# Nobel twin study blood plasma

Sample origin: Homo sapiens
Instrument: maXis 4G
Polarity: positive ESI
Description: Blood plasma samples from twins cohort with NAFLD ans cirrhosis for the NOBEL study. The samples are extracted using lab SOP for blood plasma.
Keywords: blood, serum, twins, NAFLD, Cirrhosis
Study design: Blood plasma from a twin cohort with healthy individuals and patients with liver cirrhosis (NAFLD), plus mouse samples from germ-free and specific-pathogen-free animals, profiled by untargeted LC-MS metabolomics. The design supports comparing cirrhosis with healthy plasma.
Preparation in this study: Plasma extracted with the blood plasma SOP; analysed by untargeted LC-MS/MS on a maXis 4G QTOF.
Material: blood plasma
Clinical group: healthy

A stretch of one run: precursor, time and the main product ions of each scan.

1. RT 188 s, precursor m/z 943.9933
strong (>30%): 943.9849
medium (5-30%): 213.1480 258.9507 297.0208 376.6668 387.3613 491.7485 589.5511 613.1815 617.2692 704.0368 721.9737 736.9543 749.3983 777.1980 785.4919 785.9716 872.8109

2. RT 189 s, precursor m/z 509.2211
strong (>30%): 509.2231
medium (5-30%): 393.2095 451.2163
weak (<5%): 87.0423 103.0399 177.1183 181.0520 209.0755 301.1305 339.1039 395.2206 451.1725 452.1868 452.2209 453.2232 460.1502 472.7493 506.2740

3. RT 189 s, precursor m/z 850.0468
strong (>30%): 808.0039
medium (5-30%): 227.9274 236.9619 245.9359 422.2127 521.0646 563.9695 564.8137 675.9713 705.9882 809.0090 810.0026
weak (<5%): 246.9168 407.8616 425.9458 431.9535 477.2444 655.9489

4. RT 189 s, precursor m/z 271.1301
strong (>30%): 271.1315
medium (5-30%): 81.0763 85.0645 151.0126 160.0557 161.0658 166.0873 205.1072 206.0161 207.0511 207.0867 233.0671 249.1219 251.0702
weak (<5%): 129.0940 148.0600 196.0786 201.0985

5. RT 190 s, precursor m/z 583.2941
strong (>30%): 583.2933
medium (5-30%): 525.2857
weak (<5%): 154.0706 189.0462 191.0893 202.8951 207.0508 277.0932 286.1423 305.9423 347.8550 391.9793 492.1631 526.2916 541.2569 542.2563 563.3156 580.3481

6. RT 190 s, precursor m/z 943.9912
strong (>30%): 943.9973
medium (5-30%): 137.0549 166.1641 179.0615 238.1631 242.0486 263.0621 375.0537 387.0567 434.2020 446.8651 453.9551 480.2062 482.9491 491.4780 500.8961 623.8624 737.0510

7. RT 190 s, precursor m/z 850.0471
strong (>30%): 807.9999 850.0473
medium (5-30%): 229.1514 245.9389 264.9342 299.9274 319.9370 337.9449 433.9266 451.9737 452.9116 471.9615 563.9631 572.0121 675.9827 676.9817 734.6712 809.0203

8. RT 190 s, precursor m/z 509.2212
strong (>30%): 509.2234
medium (5-30%): 129.1025 138.0976 143.0692 143.1173 167.1020 171.0324 177.1120 236.9837 237.9533 332.2208 346.0874 400.4003 401.1117 413.1147 438.3770 451.2225 479.9270

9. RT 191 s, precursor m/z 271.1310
strong (>30%): 271.1307
medium (5-30%): 183.0833 227.1021 233.0678 249.1156
weak (<5%): 81.0709 145.0168 161.0645 163.0267 165.0632 181.0399 189.0421 207.0529 213.1165 234.0741 250.1221 251.0790 253.2204

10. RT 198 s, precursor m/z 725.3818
strong (>30%): 173.1272 725.3818
medium (5-30%): 84.0432 110.0681 112.0858 139.0832 159.0900 201.1228 238.1288 458.2551 480.7491 493.2540 502.2766 550.7870 569.3273 576.4258 708.3397 713.8566

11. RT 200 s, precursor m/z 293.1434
strong (>30%): 293.1436
medium (5-30%): 85.0673 89.0606 102.0916 126.0370 163.0263 189.0424 193.0407 196.1100 207.0596 216.1223 223.0799 251.0839 252.0956 271.1349
weak (<5%): 145.0733 199.0487 227.0085

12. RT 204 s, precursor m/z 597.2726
strong (>30%): 597.2744
medium (5-30%): 481.2607 539.2662 540.2650
weak (<5%): 105.0403 129.0674 147.1049 178.1050 230.0954 261.9791 285.1337 304.9508 340.8930 391.0070 401.7088 482.2674 526.3923 594.3300

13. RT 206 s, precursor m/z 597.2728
strong (>30%): 597.2739
medium (5-30%): 173.1383 174.0008 178.1144 223.1513 261.0454 324.8404 382.4609 395.1667 404.2240 449.0060 478.3945 479.5341 481.2629 534.9294 539.2682 585.3094 594.3701

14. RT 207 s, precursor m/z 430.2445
strong (>30%): 159.0685 216.1224
medium (5-30%): 83.0874 123.1175 149.9803 188.0374 195.0389 218.1245 232.9218 245.1215 257.0042 295.8081 299.1454 300.1003 321.9858 322.0263 338.0937 372.8601

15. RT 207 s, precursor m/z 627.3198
strong (>30%): 627.3221
medium (5-30%): 569.3192
weak (<5%): 91.0772 147.0831 165.0749 225.0606 246.9694 259.0887 270.1198 274.0903 316.0696 317.1437 350.1476 405.4758 471.7523 570.3206 624.0381 625.0438

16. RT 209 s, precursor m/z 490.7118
strong (>30%): 490.7103
medium (5-30%): 110.0720 242.0469 334.0779 340.1169 348.1571 369.7678 419.6745 425.1748 434.6714 460.7266 475.7190
weak (<5%): 186.0217 288.9856 305.1222 437.2408 482.7212 488.1295

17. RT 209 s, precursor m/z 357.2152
strong (>30%): 250.1546 357.2152
medium (5-30%): 115.0409 123.1187 143.0943 156.0996 159.0664 202.1082 216.1251 263.1627
weak (<5%): 84.0803 124.1270 144.9479 160.0881 176.0953 251.1539 264.1589 320.1212

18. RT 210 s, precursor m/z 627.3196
strong (>30%): 627.3195
medium (5-30%): 569.3262
weak (<5%): 87.0999 127.0961 130.1185 184.0711 189.0512 191.0988 234.1119 282.0719 313.1339 372.0377 453.2276 467.1509 502.7055 570.3143 607.3470 624.3751

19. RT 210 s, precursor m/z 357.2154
strong (>30%): 216.1249 250.1530
medium (5-30%): 84.0791 99.0438 102.0906 123.1163 143.0939 145.0490 159.0641 198.9410 202.1024 246.1468 279.1176 357.2136
weak (<5%): 133.0515 225.0798 286.1750 350.2259

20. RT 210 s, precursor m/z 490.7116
strong (>30%): 181.0735 490.7076
medium (5-30%): 109.0985 110.0728 167.0769 184.0365 206.9915 220.0299 227.0749 227.9791 248.9614 251.0475 263.1330 295.1968 319.1039 356.1722 371.6600 483.0739

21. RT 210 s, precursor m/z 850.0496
strong (>30%): 807.9997
medium (5-30%): 123.0522 151.0405 204.0877 232.9268 246.9220 254.9671 418.0382 667.6362 675.9835 693.9938 713.3034 808.9977 810.0071 850.0392
weak (<5%): 319.9361 523.9613 661.0572

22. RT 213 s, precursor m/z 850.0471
strong (>30%): 807.9965
medium (5-30%): 154.1047 227.9247 245.9339 311.9207 321.9272 411.9392 439.2092 471.9792 513.9946 523.9487 540.7914 563.9858 564.0197 668.5832 762.1429 808.9951 850.0482

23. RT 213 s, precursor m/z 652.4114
strong (>30%): 89.0591 133.0864 635.3901 636.3855 652.4063
medium (5-30%): 87.0424 119.0726 131.0696 177.1155 195.1310 353.2182 397.2523 415.2527 496.8788 529.3069 551.6172 618.6805 649.2894

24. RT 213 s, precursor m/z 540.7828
strong (>30%): 498.4937 507.4974
medium (5-30%): 84.0224 118.0850 132.1028 150.9653 250.9319 254.0221 270.0152 277.8906 280.9572 449.1728 476.1609 481.0121 482.9955 498.9980 516.9935 539.2613

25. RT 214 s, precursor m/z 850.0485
strong (>30%): 808.0031
medium (5-30%): 175.9919 228.9118 295.0243 319.9296 345.1168 368.8162 392.9057 606.0522 675.9771 808.9977 809.0222 850.0499
weak (<5%): 228.1268 230.9329 248.9203 581.9644 742.0462

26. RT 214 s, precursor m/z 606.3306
strong (>30%): 606.3364
medium (5-30%): 86.0967 160.1005 193.9023 201.1095 225.1696 316.9310 361.6862 391.2373 394.8558 396.1996 407.2689 466.2313 484.2470 484.6965 484.7475 530.8366 531.7867

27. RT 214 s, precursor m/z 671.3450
strong (>30%): 671.3475
medium (5-30%): 613.3436 614.3426
weak (<5%): 89.0601 199.1183 318.7977 320.8219 336.9945 338.9764 364.9919 483.0010 508.9180 539.9318 580.2283 615.3348 623.0059 668.0749 668.4052

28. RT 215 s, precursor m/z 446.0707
strong (>30%): 213.0531 293.0119
medium (5-30%): 87.1008 107.0903 137.0608 141.0183 214.8629 220.9908 224.8609 231.0676 233.1070 251.1252 257.9498 311.0260 312.0173 336.0529 340.1067 433.1716

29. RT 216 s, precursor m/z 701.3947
strong (>30%): 701.3886
medium (5-30%): 173.1321 180.0739 200.1030 227.1251 257.1448 265.0794 313.1537 443.0336 491.2733 494.9377 515.8655 522.2752 549.8329 568.3141 581.4858 588.1544 644.0109

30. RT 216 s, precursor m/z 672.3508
strong (>30%): 613.3401 672.3544
medium (5-30%): 267.0198 301.1311 363.0378 368.1606 401.0751 415.1168 429.1082 462.2445 472.0163 473.1189 480.1930 518.0207 543.1274 613.2693 614.3357 617.1649

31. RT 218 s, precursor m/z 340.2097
strong (>30%): 89.0600 133.0881
medium (5-30%): 80.0531 102.0676 124.0815 155.0995 164.1015 168.1059 170.0634 174.0940 175.1042 177.1116 184.8653 207.1095 223.1599 269.0367 273.0135 323.1163

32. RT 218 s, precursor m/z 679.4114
strong (>30%): 89.0603 133.0843 679.4109
medium (5-30%): 175.0994 177.1131 179.1214 232.9219 297.0997 310.1972 338.0364 359.0552 398.8197 415.1098 469.0739 523.0796 561.3351 588.5675 663.3478

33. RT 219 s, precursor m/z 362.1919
strong (>30%): 362.1938
medium (5-30%): 86.0935 89.0612 162.0805 166.0878 167.0856 213.0956 242.1509 250.0165 273.9726 291.0319 300.1444 307.0994 315.8582 324.0841 337.8019 345.2122 351.1519

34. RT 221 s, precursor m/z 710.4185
strong (>30%): 87.0451 90.0627 103.0411 177.1170 179.0310 203.9281 265.1619 302.1268 536.8248 661.7604 693.3984 710.4239
medium (5-30%): 175.0868 177.0551 306.6752 590.7434 602.9134 694.0980

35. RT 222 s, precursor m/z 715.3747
strong (>30%): 715.3761
medium (5-30%): 108.9703 193.0802 216.1190 250.8496 253.9078 272.3365 354.9286 391.2139 432.9413 448.0227 473.0577 499.0888 503.9636 563.6092 657.3793 664.9351 694.9308

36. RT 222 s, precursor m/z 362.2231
strong (>30%): 255.1141 299.1394
medium (5-30%): 99.0473 118.0732 131.9502 133.0873 146.1017 156.0838 177.1117 178.1205 216.1211 225.0965 239.1137 257.1296 300.1417 317.9289 337.2104 343.1308

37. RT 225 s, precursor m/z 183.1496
strong (>30%): 141.9580 156.1393 159.9694 183.1515
medium (5-30%): 84.9595 85.0643 90.9516 102.9664 112.9572 113.9624 117.0293 130.9660 132.9744 145.0204 155.0011 160.9779 168.0840 177.9814

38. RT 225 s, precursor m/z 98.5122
strong (>30%): 87.0032
medium (5-30%): 78.0010 85.0213 88.0048 88.0217 96.0078 97.0080

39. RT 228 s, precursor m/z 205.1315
strong (>30%): 205.1337
medium (5-30%): 164.1161 178.1189 179.1191
weak (<5%): 90.9484 98.9864 109.0251 134.9853 146.0499 146.9987 158.0607 162.1351 181.0991 181.1314 187.0990 196.1181 198.0196 198.9838

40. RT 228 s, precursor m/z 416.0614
strong (>30%): 183.0419 201.0523 262.9957
medium (5-30%): 194.8710 215.0575 241.0579 263.0546 264.0110 278.0705 281.0312 286.1249 288.0535 290.0984 331.9434 332.2260 367.2103 375.0367 413.7093

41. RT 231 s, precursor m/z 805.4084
strong (>30%): 159.0906 216.1025 805.4064
medium (5-30%): 130.0644 170.0934 201.1212 288.1358 304.1203 316.1280 317.1197 341.1743 385.1528 456.1754 498.2256 525.2522 530.8505 639.2702 674.3041

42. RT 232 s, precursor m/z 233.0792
strong (>30%): 233.0769
medium (5-30%): 112.8450 116.9578 144.0042 149.9426 153.1025 154.9829 155.0403 160.1174 163.0258 164.0397 174.0420 181.0578 192.9386 193.9317 197.0311 217.0214 219.9738

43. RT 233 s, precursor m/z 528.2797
strong (>30%): 86.0968 132.1031 251.1507
medium (5-30%): 110.0722 132.0820 133.1070 165.0744 166.0622 223.1545 234.1237 245.1850 253.1354 337.1977 397.1903 449.2328 453.7270 454.2322 463.2339

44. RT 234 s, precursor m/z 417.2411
strong (>30%): 89.0606 133.0904 177.1117
medium (5-30%): 87.0427 101.0601 103.0314 107.0719 127.1492 155.0735 199.1279 216.1222 265.1729 300.9510 313.1132 321.0079 339.0312 348.6646 374.9387

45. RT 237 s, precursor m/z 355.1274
strong (>30%): 355.1307
medium (5-30%): 146.9977 156.0355 211.0149 225.0441 230.8826 242.0936 265.0768 274.9055 285.1707 299.0556 316.8516 323.0988 324.0996 332.1834 333.2170 335.0945 339.1127

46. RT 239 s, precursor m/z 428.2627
strong (>30%): 167.0860
medium (5-30%): 89.0614 152.0638 165.0679 168.0905 256.1684
weak (<5%): 80.0556 85.0292 87.0415 125.0850 133.0859 145.9864 177.1115 265.1673 286.0880 322.6792 332.9759 351.2314

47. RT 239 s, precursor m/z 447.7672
strong (>30%): 89.0611 131.0763 133.0883 139.0147 144.0802 148.0246 166.0925 177.1118 219.9565 256.9378 276.8464 292.9935 343.2263 396.2219 428.2636 439.7520 441.8665 447.7662

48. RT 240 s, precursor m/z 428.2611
strong (>30%): 167.0858
medium (5-30%): 133.0861 165.0688 256.1694
weak (<5%): 85.0280 89.0606 129.9350 143.0962 152.0641 167.1912 181.0876 184.0784 248.9575 298.0020 300.0247 372.1911 388.0721 403.4395

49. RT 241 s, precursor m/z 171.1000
strong (>30%): 171.0971
medium (5-30%): 84.9369 87.0091 109.0659 109.0979 125.9617 128.0213 131.9288 138.0502 141.9921 143.0916 144.0007 148.0012 162.0082 166.0126
weak (<5%): 142.1122

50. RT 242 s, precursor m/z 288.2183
strong (>30%): 288.2166
medium (5-30%): 85.0284 97.1000 123.1101 126.0621 167.1416 183.1416 183.9962 191.0191 193.1234 194.0274 230.0452 239.0837 259.0413 265.0690 268.1059 277.0125 286.1898

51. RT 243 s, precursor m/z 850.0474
strong (>30%): 808.0009
medium (5-30%): 167.9366 227.9280 245.9422 317.9373 581.4335 583.9635 675.9785 807.8863 809.0023 810.0102 850.0501
weak (<5%): 80.9490 104.9726 425.6949 553.2767 731.8192 822.4810

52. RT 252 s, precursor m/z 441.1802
strong (>30%): 111.1177 115.0756
medium (5-30%): 112.1215 116.0808 129.1265 295.0425 313.0591 315.0720 360.2681 405.1605 439.2292
weak (<5%): 185.1371 298.0538 320.0140 390.1689 406.1566 407.0429 423.1747

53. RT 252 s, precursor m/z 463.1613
strong (>30%): 137.0545 220.9741 237.0741 251.1310 317.0304 335.0539 445.1547 446.1602
medium (5-30%): 122.0929 125.0552 127.1165 155.0669 207.0671 223.1509 287.1229 323.1584 331.0872 463.1555

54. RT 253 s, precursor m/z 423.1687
strong (>30%): 111.1153 115.0771
medium (5-30%): 83.0501 238.9706 239.0682 253.0729 287.0602 289.0678 291.1043 292.9198 293.1989 295.0458 297.6854 326.9588 337.1981 372.2698 377.9617 415.1413

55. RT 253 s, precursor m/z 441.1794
strong (>30%): 111.1173 115.0763
medium (5-30%): 112.1219 116.0819 127.1115 129.1271 295.0469 313.0602
weak (<5%): 117.0834 133.0895 139.0789 222.9593 245.9521 255.0549 336.1401 337.2212 403.8245 405.1490

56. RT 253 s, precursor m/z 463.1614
strong (>30%): 137.0565 237.0736 251.1268 317.0277 331.0895 335.0350 445.1519 463.1588
medium (5-30%): 220.9710 249.1075 252.1297 288.1568 336.0308 347.1878 351.9720 355.8875 426.9888 460.6537

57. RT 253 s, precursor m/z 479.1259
strong (>30%): 479.1327
medium (5-30%): 112.9234 145.8353 154.9667 171.0288 183.0806 189.0459 209.0739 210.9575 227.0016 251.1221 287.0506 301.0352 317.0291 319.1026 413.0526 415.1670 463.1618

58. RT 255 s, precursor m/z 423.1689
strong (>30%): 111.1180 115.0766
medium (5-30%): 84.0809 129.1293 133.0855 147.0881 165.1127 187.1120 207.1091 243.0391 251.0033 282.9024 301.1418 305.0758 333.8791 367.0276 375.1554 399.0117

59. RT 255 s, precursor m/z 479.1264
strong (>30%): 479.1257
medium (5-30%): 127.1115 137.0606 153.0900 183.0777 194.9444 210.9604 246.9778 254.9495 255.0933 265.1130 284.1965 301.0951 325.0224 336.9794 342.9462 449.4751 477.1065

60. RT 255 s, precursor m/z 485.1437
strong (>30%): 113.0953 127.1106 485.1435
medium (5-30%): 109.1039 114.1020 159.1011 215.9394 225.0942 242.9556 310.1536 311.0797 339.0829 357.0201 371.0704 393.1928 404.4405 421.2015 483.1198

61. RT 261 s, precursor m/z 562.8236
strong (>30%): 126.0543 171.1498 195.1002 197.0464 209.0889 245.1511 254.8381 265.2549 283.2048 331.2300 344.1865 345.1813 405.2544 486.2758 507.5064 536.4620 561.1096 561.3061

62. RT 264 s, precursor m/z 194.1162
strong (>30%): 135.0427 194.1183
medium (5-30%): 107.0462 146.9979 151.9537 152.9501 162.0534 164.0820 167.9822 168.0428 170.9725

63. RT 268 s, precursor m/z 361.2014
strong (>30%): 361.2000
medium (5-30%): 121.0633 137.0971 154.0773 157.1049 163.1109 165.0733 177.1252 182.9512 183.1063 185.0691 191.1053 238.1701 240.9715 247.1475 271.0979 303.9857 340.2185

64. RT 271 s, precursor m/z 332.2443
strong (>30%): 332.2458
medium (5-30%): 87.0327 103.0421 113.0426 134.0834 136.9238 140.1056 144.1206 154.0916 165.0065 184.7972 203.1136 206.0796 247.0316 269.0970 273.1230 321.3736 330.1365

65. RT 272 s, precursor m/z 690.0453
strong (>30%): 173.1273
medium (5-30%): 84.0437 84.0792 129.1010 186.1244 189.1026 195.0773 244.1417 310.6719 321.6711 326.1882 328.7952 440.2282 482.2722 565.0347 629.8513 656.9066 674.6901

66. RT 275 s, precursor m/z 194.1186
strong (>30%): 135.0443 194.1203
medium (5-30%): 83.0220 83.9303 84.9314 95.0533 131.0016 134.9592 136.9224 138.0655 151.0156 151.0936 165.0082 170.9477 175.1139 183.0205 183.0726 190.1902

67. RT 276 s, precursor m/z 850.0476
strong (>30%): 807.9997
medium (5-30%): 201.1140 212.9135 241.9700 250.9109 251.1198 279.9296 543.9559 583.9907 672.0258 675.9847 809.0112 850.0540
weak (<5%): 129.1028 258.9592 384.9346 465.1941 620.3466

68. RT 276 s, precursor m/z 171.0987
strong (>30%): 171.0980
medium (5-30%): 84.9637 90.9066 106.0196 123.0116 128.9821 130.9762 134.9969 141.0905 144.0816 148.0665 148.9763 154.0374
weak (<5%): 144.0053 144.0515

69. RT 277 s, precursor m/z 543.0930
strong (>30%): 199.0197 389.0879 498.5007 507.4990 543.0864
medium (5-30%): 104.1085 160.9811 190.0565 192.0586 333.9597 339.9903 367.0573 390.0901 451.4871 453.9424 462.1564 508.0134 527.9131

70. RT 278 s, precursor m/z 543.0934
strong (>30%): 199.0215 389.0877 498.4916 507.4977 543.0887
medium (5-30%): 140.9816 154.9455 155.1026 213.0484 229.9224 232.1588 319.9353 355.1160 391.0922 413.0484 413.9449 433.9416 440.2948

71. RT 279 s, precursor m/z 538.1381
strong (>30%): 131.0506 155.0152 191.0722 498.4917 507.5005
medium (5-30%): 113.0097 136.9286 143.9390 159.0339 214.8643 328.0700 363.2365 383.1007 433.9460 458.2130 471.1671 510.0031 529.0103

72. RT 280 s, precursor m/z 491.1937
strong (>30%): 165.0891 265.1052 345.0587 363.0767 473.1805
medium (5-30%): 183.0999 189.0502 196.9913 207.1190 213.9743 237.1135 281.0938 331.0913 334.9806 456.1655 473.0722 474.1875 491.1900

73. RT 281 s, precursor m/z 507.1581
strong (>30%): 507.1598
medium (5-30%): 110.9767 147.1194 159.0731 181.0542 202.9595 211.0293 217.0675 228.9698 265.1026 275.1138 301.0991 316.0562 345.0662 383.0634 425.1797 473.1899 505.1675

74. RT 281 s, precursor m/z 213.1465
strong (>30%): 213.1490
medium (5-30%): 84.9588 93.0699 109.0988 124.0430 125.9836 131.9307 132.9872 138.1323 141.1255 143.9948 146.9044 149.9409 154.0780 167.9954 168.9996 190.9917 198.0585
